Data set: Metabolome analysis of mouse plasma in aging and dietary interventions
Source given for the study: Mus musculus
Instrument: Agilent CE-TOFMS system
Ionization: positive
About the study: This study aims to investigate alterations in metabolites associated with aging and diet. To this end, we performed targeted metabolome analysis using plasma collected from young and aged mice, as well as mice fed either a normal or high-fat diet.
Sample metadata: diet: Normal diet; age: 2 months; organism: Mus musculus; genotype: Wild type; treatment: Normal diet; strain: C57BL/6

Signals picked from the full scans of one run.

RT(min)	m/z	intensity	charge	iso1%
10.31	65.837	1.1e4	-	-
10.31	67.026	3.4e3	-	-
10.32	153.030	5.4e3	-	-
10.33	67.219	3.0e3	-	-
10.34	68.998	5.2e3	-	-
10.34	68.022	4.1e3	-	-
10.34	151.095	3.8e3	-	-
10.38	66.648	4.5e3	-	-
10.38	385.291	2.6e3	-	-
10.39	66.889	3.3e3	-	-
10.41	107.072	4.3e3	-	-
10.45	425.220	7.1e3	-	-
10.45	97.212	2.6e3	-	-
10.46	116.996	4.4e3	-	-
10.46	68.023	4.0e3	-	-
10.52	68.996	5.5e3	-	-
10.52	66.709	4.1e3	-	-
10.52	67.370	2.6e3	-	-
10.53	71.070	8.8e3	-	-
10.53	57.052	3.9e3	-	-
10.54	297.239	2.8e3	-	-
10.55	65.982	9.4e3	-	-
10.55	66.230	8.2e3	-	-
10.55	107.069	3.8e3	-	-
10.55	87.081	2.8e3	-	-
10.57	66.343	6.5e3	-	-
10.59	64.017	3.7e3	-	-
10.62	93.053	3.0e3	-	-
10.63	153.031	6.1e3	-	-
10.63	67.204	3.1e3	-	-
10.64	68.020	4.0e3	-	-
10.64	107.073	3.2e3	-	-
10.65	151.089	3.9e3	-	-
10.65	66.903	3.3e3	-	-
10.66	69.000	5.3e3	-	-
10.66	66.794	3.8e3	-	-
10.67	162.995	3.9e3	-	-
10.67	84.961	2.8e3	-	-
10.68	66.296	6.9e3	-	-
10.68	93.049	2.9e3	-	-
10.74	66.634	4.4e3	-	-
10.75	84.077	3.1e3	-	-
10.76	66.324	6.8e3	-	-
10.82	66.024	8.9e3	-	-
10.82	107.073	3.5e3	-	-
10.83	66.955	3.2e3	-	-
10.84	297.239	2.8e3	-	-
10.86	116.996	5.1e3	-	-
10.86	182.033	2.7e3	-	-
10.88	151.089	3.9e3	-	-
10.91	162.995	3.8e3	-	-
10.92	135.027	2.6e3	-	-
10.93	83.149	2.8e3	-	-
10.94	67.266	2.8e3	-	-
10.95	66.681	4.3e3	-	-
11.01	93.049	3.0e3	-	-
11.03	68.023	4.0e3	-	-
11.03	67.016	3.2e3	-	-
11.04	125.039	2.7e3	-	-
11.05	64.016	3.3e3	-	-
11.05	457.353	3.0e3	-	-
11.06	68.998	5.9e3	-	-
11.06	297.245	2.8e3	-	-
11.06	87.080	2.8e3	-	-
11.08	67.025	3.5e3	-	-
11.17	116.997	5.2e3	-	-
11.17	67.219	3.2e3	-	-
11.18	153.034	5.6e3	-	-
11.19	66.728	4.1e3	-	-
11.19	66.794	3.9e3	-	-
11.19	84.963	2.6e3	-	-
11.21	66.851	3.7e3	-	-
11.22	107.072	3.9e3	-	-
11.22	93.049	3.2e3	-	-
11.23	425.220	7.1e3	-	-
11.23	267.228	2.7e3	-	-
11.25	66.160	1.3e4	-	-
11.25	288.254	6.6e3	-	-
11.25	67.238	2.9e3	-	-
11.26	117.092	9.8e3	-	-
11.26	66.775	3.7e3	-	-
11.31	151.089	4.5e3	-	-
11.33	83.149	2.8e3	-	-
11.34	97.211	2.7e3	-	-
11.35	55.037	1.1e4	-	-
11.35	66.230	8.6e3	-	-
11.35	68.022	4.1e3	-	-
11.35	66.766	3.8e3	-	-
11.35	67.025	3.0e3	-	-
11.37	66.987	3.2e3	-	-
11.38	64.017	3.8e3	-	-
11.39	135.023	3.0e3	-	-
11.41	153.030	6.5e3	-	-
11.42	67.266	3.0e3	-	-
11.43	93.052	3.2e3	-	-
11.44	114.067	9.0e3	-	-
11.45	66.728	4.2e3	-	-
11.46	151.089	4.2e3	-	-
11.48	134.997	5.7e3	-	-
11.49	84.962	2.7e3	-	-
11.51	487.366	2.9e3	-	-
11.53	425.213	6.5e3	-	-
11.54	66.625	4.6e3	-	-
11.54	66.681	4.4e3	-	-
11.54	66.907	3.6e3	-	-
11.55	93.049	3.1e3	-	-
11.55	182.033	2.7e3	-	-
11.57	65.986	9.1e3	-	-
11.57	123.056	4.3e3	-	-
11.62	66.479	5.6e3	-	-
11.63	66.361	6.2e3	-	-
11.64	93.053	3.2e3	-	-
11.65	297.245	2.6e3	-	-
11.65	267.228	2.6e3	-	-
11.66	66.181	1.3e4	-	-
11.72	75.079	5.4e3	-	-
11.72	66.540	4.9e3	-	-
11.72	64.019	3.5e3	-	-
11.73	65.916	1.0e4	-	-
11.73	116.986	4.6e3	-	-
11.73	93.049	2.9e3	-	-
11.74	68.023	4.2e3	-	-
11.75	170.094	6.2e3	-	-
11.75	51.106	2.6e3	-	-
11.78	66.418	5.8e3	-	-
11.82	66.212	9.5e3	-	-
11.86	369.295	3.8e3	-	-
11.86	66.907	3.4e3	-	-
11.87	97.211	2.6e3	-	-
11.88	135.027	2.8e3	-	-
11.91	191.141	4.4e3	-	-
11.92	66.028	8.8e3	-	-
11.92	151.089	4.4e3	-	-
11.92	116.996	4.3e3	-	-
11.93	66.253	7.7e3	-	-
11.93	93.049	3.2e3	-	-
11.96	66.160	1.3e4	-	-
11.97	68.019	3.7e3	-	-
11.97	66.945	3.3e3	-	-
11.98	65.902	1.1e4	-	-
12.03	151.095	3.9e3	-	-
12.05	68.023	4.0e3	-	-
12.05	83.149	2.9e3	-	-
12.08	116.996	5.5e3	-	-
12.09	457.353	2.8e3	-	-
12.11	73.061	5.9e3	-	-
12.13	425.213	6.7e3	-	-
12.13	297.239	3.1e3	-	-
12.14	107.073	3.9e3	-	-
12.16	135.023	2.9e3	-	-
12.18	55.037	1.1e4	-	-
12.19	66.253	7.7e3	-	-
12.25	297.245	2.6e3	-	-
12.26	165.059	4.0e3	-	-
12.26	151.095	3.6e3	-	-
12.27	64.017	4.1e3	-	-
12.27	68.076	2.7e3	-	-
12.28	66.573	4.9e3	-	-
12.29	66.658	4.5e3	-	-
12.32	66.230	8.2e3	-	-
12.32	182.033	3.1e3	-	-
12.33	68.022	4.0e3	-	-
12.35	67.209	2.9e3	-	-
12.36	151.089	3.8e3	-	-
12.37	66.338	6.5e3	-	-
12.37	107.073	3.7e3	-	-
12.37	83.149	3.0e3	-	-
12.38	93.052	3.3e3	-	-
12.38	457.353	2.7e3	-	-
12.39	385.291	2.6e3	-	-
12.41	134.997	6.2e3	-	-
12.41	116.996	5.6e3	-	-
12.41	162.991	5.2e3	-	-
12.46	66.380	6.8e3	-	-
12.46	87.080	2.6e3	-	-
12.47	67.285	2.7e3	-	-
12.48	66.371	6.3e3	-	-
12.48	66.714	4.0e3	-	-
12.49	66.813	3.7e3	-	-
12.51	165.059	4.8e3	1	20
12.51	67.351	2.6e3	-	-
12.52	151.095	3.9e3	-	-
12.52	377.323	3.1e3	-	-
12.56	267.228	2.6e3	-	-
12.57	65.986	9.3e3	-	-
12.57	425.220	6.7e3	-	-
12.57	93.049	3.1e3	-	-
12.58	97.171	6.3e3	-	-
12.58	97.212	4.1e3	-	-
12.61	153.030	6.4e3	-	-
12.61	165.063	4.3e3	-	-
12.63	83.149	2.9e3	-	-
12.64	66.029	9.2e3	-	-
12.64	116.108	4.5e3	-	-
12.66	66.230	8.4e3	-	-
12.67	67.021	3.3e3	-	-
12.68	55.037	1.1e4	-	-
12.68	68.022	4.1e3	-	-
12.69	75.080	5.6e3	-	-
12.69	66.822	3.9e3	-	-
12.73	151.089	4.1e3	-	-
12.75	117.009	2.8e3	-	-
12.75	68.075	2.7e3	-	-
12.76	146.119	2.8e3	-	-
12.78	125.039	2.8e3	-	-
12.78	64.985	2.6e3	-	-
12.83	64.980	2.9e3	-	-
12.84	66.230	8.5e3	-	-
12.85	93.053	3.1e3	-	-
12.89	116.986	5.2e3	-	-
12.89	93.049	3.0e3	-	-
12.91	425.213	6.7e3	-	-
12.91	162.991	4.4e3	1	20
12.91	67.021	3.3e3	-	-
12.91	457.353	2.9e3	-	-
12.93	65.935	9.8e3	-	-
12.93	67.190	3.1e3	-	-
12.93	182.038	2.7e3	-	-
12.95	68.996	5.2e3	-	-
12.96	83.149	2.9e3	-	-
12.97	66.160	1.3e4	-	-
12.97	66.206	8.8e3	-	-
12.97	75.082	5.5e3	-	-
12.97	118.061	2.9e3	-	-
13.01	68.017	3.9e3	-	-
13.01	297.239	2.8e3	-	-
13.02	66.230	8.5e3	-	-
13.03	69.000	4.8e3	-	-
13.04	425.213	6.6e3	-	-
13.04	66.926	3.2e3	-	-
13.05	107.069	3.7e3	-	-
13.06	153.034	6.0e3	-	-
13.06	93.053	2.8e3	-	-
13.08	66.719	4.0e3	-	-
13.09	210.137	1.0e4	1	11
13.09	98.021	2.6e3	-	-
13.11	151.095	4.0e3	-	-
13.12	65.958	9.4e3	-	-
13.13	107.072	3.7e3	-	-
13.18	65.827	1.2e4	-	-
13.18	66.230	8.3e3	-	-
13.18	66.281	7.2e3	-	-
13.19	67.209	3.0e3	-	-
13.21	66.375	6.3e3	-	-
13.22	66.922	3.4e3	-	-
13.23	116.986	4.5e3	-	-
13.23	151.088	3.9e3	-	-
13.24	93.053	3.2e3	-	-
13.27	116.996	4.9e3	-	-
13.28	64.980	2.8e3	-	-
13.29	66.404	5.9e3	-	-
13.29	107.073	3.5e3	-	-
13.31	161.140	4.5e3	-	-
13.33	151.095	4.2e3	-	-
13.33	66.752	3.9e3	-	-
13.33	66.997	3.3e3	-	-
13.33	93.049	3.2e3	-	-
13.36	66.973	3.2e3	-	-
13.37	67.224	3.0e3	-	-
13.38	66.625	4.4e3	-	-
13.38	107.069	3.4e3	-	-
13.38	297.239	2.6e3	-	-
13.41	67.200	3.1e3	-	-
13.42	83.149	2.7e3	-	-
13.44	66.804	3.7e3	-	-
13.44	93.052	2.8e3	-	-
13.45	66.230	8.2e3	-	-
13.47	66.160	1.3e4	-	-
13.48	65.817	1.3e4	-	-
13.49	97.171	5.7e3	-	-
13.49	134.997	4.9e3	-	-
13.49	135.027	2.8e3	-	-
13.51	91.040	5.2e3	-	-
13.52	151.089	4.2e3	-	-
13.52	385.291	2.7e3	-	-
13.53	65.920	1.0e4	-	-
13.53	66.343	6.6e3	-	-
13.53	67.021	3.4e3	-	-
13.54	67.167	3.4e3	-	-
13.55	64.020	3.4e3	-	-
13.55	67.266	2.9e3	-	-
13.55	68.079	2.8e3	-	-
13.57	425.220	6.7e3	-	-
13.57	138.582	3.1e3	-	-
13.57	97.212	2.7e3	-	-
13.59	66.375	6.3e3	-	-
13.63	66.658	4.4e3	-	-
13.63	297.239	2.8e3	-	-
13.65	107.069	4.0e3	-	-
13.65	93.049	3.3e3	-	-
13.66	66.418	5.8e3	-	-
13.66	116.986	4.5e3	-	-
13.66	68.017	4.1e3	-	-
13.66	68.071	2.7e3	-	-
13.67	66.181	1.3e4	-	-
13.67	64.017	3.9e3	-	-
13.67	179.028	2.6e3	-	-
13.69	66.029	9.2e3	-	-
13.71	66.841	3.7e3	-	-
13.72	66.230	8.1e3	-	-
13.72	116.996	4.5e3	-	-
13.72	165.063	4.5e3	-	-
13.75	55.037	1.1e4	-	-
13.76	425.220	6.6e3	-	-
13.77	107.073	3.8e3	-	-
13.82	66.253	7.8e3	-	-
13.82	151.089	4.2e3	-	-
13.86	67.185	3.4e3	-	-
13.87	144.140	6.1e3	-	-
13.87	93.052	3.2e3	-	-
13.88	162.991	5.0e3	-	-
13.89	66.907	3.4e3	-	-
13.91	182.033	3.1e3	-	-
13.91	67.332	2.7e3	-	-
13.93	67.304	2.7e3	-	-
13.95	116.986	5.0e3	-	-
13.95	66.832	3.8e3	-	-
13.95	130.158	3.8e3	-	-
13.95	67.026	3.2e3	-	-
13.96	130.162	3.7e3	-	-
13.96	107.073	3.4e3	-	-
13.98	107.069	3.9e3	-	-
13.99	66.230	8.1e3	-	-
14.01	425.213	6.1e3	-	-
14.01	93.049	2.7e3	-	-
14.02	309.170	7.8e3	-	-
14.02	66.455	5.4e3	-	-
14.03	133.075	7.9e3	1	16
14.03	68.998	5.6e3	-	-
14.03	385.291	2.9e3	-	-
14.05	66.196	9.6e3	-	-
14.06	66.917	3.3e3	-	-
14.08	66.324	6.7e3	-	-
14.09	68.017	4.4e3	-	-
14.12	66.808	3.7e3	-	-
14.12	66.964	3.3e3	-	-
14.13	425.219	6.3e3	-	-
14.13	67.021	3.2e3	-	-
14.14	67.238	2.9e3	-	-
14.15	151.095	4.0e3	-	-
14.18	83.149	2.8e3	-	-
14.18	457.353	2.7e3	-	-
14.19	65.893	1.0e4	-	-
14.19	68.023	4.0e3	-	-
14.21	87.081	2.9e3	-	-
14.22	425.213	6.7e3	-	-
14.23	107.069	4.0e3	-	-
14.25	385.291	2.6e3	-	-
14.26	184.170	1.2e4	-	-
14.29	66.371	6.3e3	-	-
14.31	224.151	1.2e4	-	-
14.31	112.039	3.4e3	-	-
14.33	112.035	3.1e3	-	-
14.35	66.230	8.6e3	-	-
14.35	66.771	3.7e3	-	-
14.37	65.944	9.3e3	-	-
14.37	162.991	4.6e3	-	-
14.37	84.962	3.4e3	-	-
14.38	134.997	6.0e3	-	-
14.38	67.219	3.0e3	-	-
14.38	135.027	2.8e3	-	-
14.39	65.968	9.2e3	-	-
14.39	66.418	5.7e3	-	-
14.39	68.019	4.0e3	-	-
14.39	93.053	2.9e3	-	-
14.41	97.171	4.0e3	-	-
14.41	97.203	2.7e3	-	-
14.43	93.049	2.9e3	-	-
14.44	107.072	3.5e3	-	-
14.47	66.029	8.7e3	-	-
14.47	151.089	4.3e3	-	-
14.47	68.021	4.0e3	-	-
14.49	425.213	6.8e3	-	-
14.49	107.069	3.7e3	-	-
14.49	197.224	2.7e3	-	-
14.52	66.926	3.3e3	-	-
14.53	162.991	3.8e3	-	-
14.54	66.253	7.6e3	-	-
14.57	66.625	4.6e3	-	-
14.58	55.037	1.1e4	-	-
14.59	297.246	2.6e3	-	-
14.62	66.479	5.4e3	-	-
14.62	151.089	3.9e3	-	-
14.63	68.017	3.9e3	-	-
14.65	68.022	4.2e3	-	-
14.66	68.998	5.8e3	-	-
14.66	385.291	2.8e3	-	-
14.66	243.182	2.8e3	-	-
14.67	153.030	7.8e3	-	-
14.67	153.007	7.6e3	-	-
14.67	116.996	7.3e3	-	-
14.67	165.063	5.2e3	-	-
14.67	162.991	5.0e3	-	-
14.68	151.045	1.0e4	-	-
14.68	153.035	6.1e3	-	-
14.68	107.072	3.7e3	-	-
14.68	164.984	3.1e3	-	-
14.71	425.220	7.1e3	-	-
14.72	297.239	2.6e3	-	-
14.73	66.029	8.7e3	-	-
